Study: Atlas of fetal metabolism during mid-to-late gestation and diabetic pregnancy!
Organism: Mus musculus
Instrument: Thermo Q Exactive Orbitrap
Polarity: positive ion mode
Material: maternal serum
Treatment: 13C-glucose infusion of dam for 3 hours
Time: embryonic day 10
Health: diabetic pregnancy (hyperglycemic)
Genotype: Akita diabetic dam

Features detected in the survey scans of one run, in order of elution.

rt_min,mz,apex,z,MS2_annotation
1.37,590.3583,2.1e6,-,
1.37,509.2772,6.8e5,-,
1.42,504.3220,1.2e8,1,
1.42,487.2948,3.1e6,1,
1.42,532.3531,2.6e6,1,
1.42,292.1911,1.6e6,-,
1.42,973.5837,1.3e6,1,
1.42,362.9853,1.3e6,-,
1.42,672.3398,7.2e5,-,
1.42,991.6130,6.3e5,-,
1.42,384.5803,6.2e5,3,
1.42,427.2633,6.1e5,3,
1.42,518.3379,6.1e5,-,
1.47,654.3294,1.6e7,1,
1.47,389.2523,3.2e6,3,
1.47,294.8599,2.7e6,3,
1.47,256.8496,2.5e6,3,
1.47,351.2419,1.8e6,3,
1.47,904.5874,1.6e6,1,
1.47,292.4418,1.2e6,-,
1.47,637.3021,1.1e6,1,
1.47,638.3346,1.1e6,-,
1.47,263.6834,1.1e6,-,
1.47,290.1879,1.1e6,-,
1.47,363.2363,1.0e6,-,
1.47,334.4776,9.2e5,-,
1.47,72.7027,8.9e5,-,
1.47,434.7785,8.7e5,2,
1.47,263.9343,7.5e5,-,
1.47,557.5024,6.5e5,-,
1.47,350.2054,6.2e5,-,
1.47,540.4244,5.9e5,-,
1.47,801.5500,5.8e5,-,
1.47,483.6452,5.4e5,3,
1.47,328.1989,4.1e5,-,
1.47,347.2256,4.0e5,-,
1.52,768.5659,1.2e7,1,
1.52,806.5661,7.8e6,1,PC 38:6; C46H80NO8P [M+H]+
1.52,786.5976,6.3e6,1,PC 36:2; C44H84NO8P [M+H]+
1.52,782.5662,6.1e6,1,
1.52,810.5975,5.5e6,1,PC 38:4; C46H84NO8P [M+H]+
1.52,834.5974,4.1e6,1,
1.52,310.3090,3.4e6,1,
1.52,918.5735,2.9e6,1,
1.52,441.7861,2.6e6,2,
1.52,300.1976,2.5e6,2,
1.52,583.3748,1.2e6,2,
1.52,526.3586,9.6e5,2,
1.52,506.2524,9.1e5,-,
1.52,780.5507,8.7e5,1,
1.52,522.2465,8.3e5,-,
1.52,756.5511,8.3e5,-,
1.52,445.6342,6.6e5,-,
1.52,619.6109,6.2e5,-,
1.52,832.5819,5.1e5,1,
1.52,336.5664,4.8e5,-,
1.52,504.4420,4.5e5,-,
1.52,599.3881,4.4e5,-,
1.52,72.0438,4.2e5,-,
1.52,338.3404,4.1e5,-,
1.52,89.6178,4.0e5,-,
1.56,758.5663,1.3e7,1,PC 34:2; C42H80NO8P [M+H]+
1.56,282.3275,4.7e6,1,
1.56,282.2231,4.2e6,1,
1.56,591.5797,4.1e6,1,
1.56,468.1893,4.0e6,1,
1.56,384.7705,3.5e6,2,
1.56,282.4032,3.5e6,1,
1.56,282.2472,1.8e6,-,
1.56,282.2315,1.8e6,-,
1.56,593.5962,1.5e6,1,
1.56,563.9055,1.4e6,2,
1.56,766.5502,1.4e6,1,
1.56,282.3408,1.1e6,-,
1.56,280.3867,9.1e5,-,
1.56,282.2386,7.2e5,-,
1.56,312.3246,6.1e5,-,
1.56,394.3513,4.9e5,-,
1.56,301.3201,4.9e5,-,
1.56,379.2366,4.7e5,-,
1.61,282.2778,6.5e8,1,
1.61,563.5487,3.3e8,1,
1.61,561.5333,6.6e7,1,
1.61,299.3044,3.6e7,1,C18H39N2O+
1.61,284.2934,2.0e7,1,
1.61,559.5178,4.8e6,1,
1.61,170.1170,3.6e6,1,
1.61,265.2515,3.6e6,1,
1.61,451.1626,2.5e6,1,
1.61,347.2890,2.4e6,1,
1.61,466.1739,2.3e6,1,
1.61,611.5331,2.3e6,1,
1.61,153.0905,1.3e6,-,
1.61,293.1897,1.3e6,2,
1.61,70.5688,1.2e6,-,
1.61,280.1406,1.1e6,-,
1.61,245.2254,9.0e5,-,
1.61,142.1221,8.4e5,-,
1.61,362.7575,7.9e5,2,
1.61,140.8854,7.8e5,-,
1.61,135.0800,7.1e5,-,
1.61,182.1534,6.7e5,-,
1.61,585.3728,6.3e5,-,
1.61,669.4544,5.5e5,-,
1.61,589.5639,5.2e5,-,
1.61,83.0848,5.1e5,-,
1.61,184.1689,5.0e5,-,
1.61,609.5174,4.9e5,-,
1.61,703.5721,4.7e5,-,
1.61,341.3150,4.6e5,-,
1.61,403.9925,4.2e5,-,
1.61,280.2830,4.1e5,-,
1.66,280.2626,1.6e8,1,
1.66,537.5334,4.5e7,1,C34H69N2O2+
1.66,256.2624,3.6e7,1,Palmitamide; C16H33NO [M+H]+
1.66,297.2888,2.0e7,1,
1.66,298.2728,8.4e6,1,
1.66,243.1820,6.0e6,2,
1.66,278.2469,5.9e6,1,
1.66,263.2359,5.2e6,1,C18H31O+
1.66,535.5179,4.7e6,1,
1.66,404.2171,4.5e6,1,
1.66,282.2941,4.5e6,1,
1.66,387.1913,3.4e6,1,
1.66,511.5181,1.9e6,1,
1.66,563.6910,1.7e6,1,
1.66,282.3126,1.6e6,-,
1.66,563.3948,1.4e6,1,
1.66,247.2411,1.1e6,-,
1.66,485.3568,9.9e5,-,
1.66,416.2263,9.8e5,-,
1.66,242.1740,9.7e5,-,
1.66,282.3033,8.0e5,-,
1.66,198.1846,7.4e5,-,
1.66,418.1845,6.8e5,-,
1.66,304.1741,5.8e5,-,
1.66,345.2735,5.4e5,-,
1.66,790.3767,5.1e5,-,
1.66,91.2864,4.8e5,-,
1.66,273.2892,4.7e5,-,
1.66,125.0958,4.4e5,-,
1.66,295.2730,4.2e5,-,
1.66,730.4170,4.2e5,-,
1.70,404.2053,9.5e7,1,C22H30NO6+
1.70,387.1787,2.8e7,1,
1.70,296.2571,6.5e6,1,
1.70,316.2833,6.0e6,1,
1.70,420.2000,5.6e6,1,
1.70,283.1164,4.8e6,1,
1.70,403.1737,4.1e6,1,
1.70,509.5020,3.2e6,1,
1.70,282.1554,3.0e6,1,
1.70,228.2313,2.7e6,1,
1.70,188.1275,2.5e6,1,
1.70,282.2910,2.3e6,1,
1.70,267.1216,1.6e6,1,
1.70,316.2107,1.5e6,1,
1.70,282.3086,1.2e6,-,
1.70,668.4589,1.1e6,1,
1.70,272.1847,9.8e5,-,
1.70,563.2033,9.5e5,-,
1.70,280.3167,9.3e5,-,
1.70,282.2427,9.1e5,-,
1.70,280.2149,8.7e5,-,
1.70,540.5528,8.3e5,-,
1.70,434.1791,7.8e5,-,
1.70,270.2416,7.7e5,-,
1.70,121.0637,7.2e5,-,
1.70,526.2906,6.8e5,-,
1.70,283.2329,6.6e5,-,
1.70,105.0691,6.6e5,-,
1.70,283.3364,6.2e5,-,
1.70,325.3200,5.4e5,-,
1.70,323.3045,5.0e5,-,
1.70,432.2363,5.0e5,-,
1.70,212.2000,4.9e5,-,
1.70,399.1420,4.7e5,-,
1.70,281.1009,4.5e5,-,
1.70,563.6342,4.4e5,-,
1.75,524.3691,1.7e7,1,LPC 18:0; C26H54NO7P [M+H]+
1.75,419.1683,9.5e6,1,C22H27O8+
1.75,544.3377,6.7e6,1,LPC 20:4; C28H50NO7P [M+H]+
1.75,436.1948,5.7e6,1,C22H30NO8+
1.75,568.3375,3.7e6,1,LPC 22:6; C30H50NO7P [M+H]+
1.75,314.2675,3.6e6,1,
1.75,401.1579,3.2e6,1,
1.75,294.2415,3.1e6,1,
1.75,282.4074,2.3e6,-,
1.75,312.2519,1.9e6,1,
1.75,200.2001,1.4e6,-,
1.75,310.2362,1.3e6,1,
1.75,481.4711,1.1e6,1,
1.75,119.0482,9.7e5,-,
1.75,171.1010,7.4e5,-,
1.75,325.2474,7.2e5,-,
1.75,430.2014,6.6e5,-,
1.75,400.3405,6.2e5,-,
1.75,255.1580,5.6e5,-,
1.75,280.3905,5.4e5,-,
1.75,546.3523,4.4e5,-,
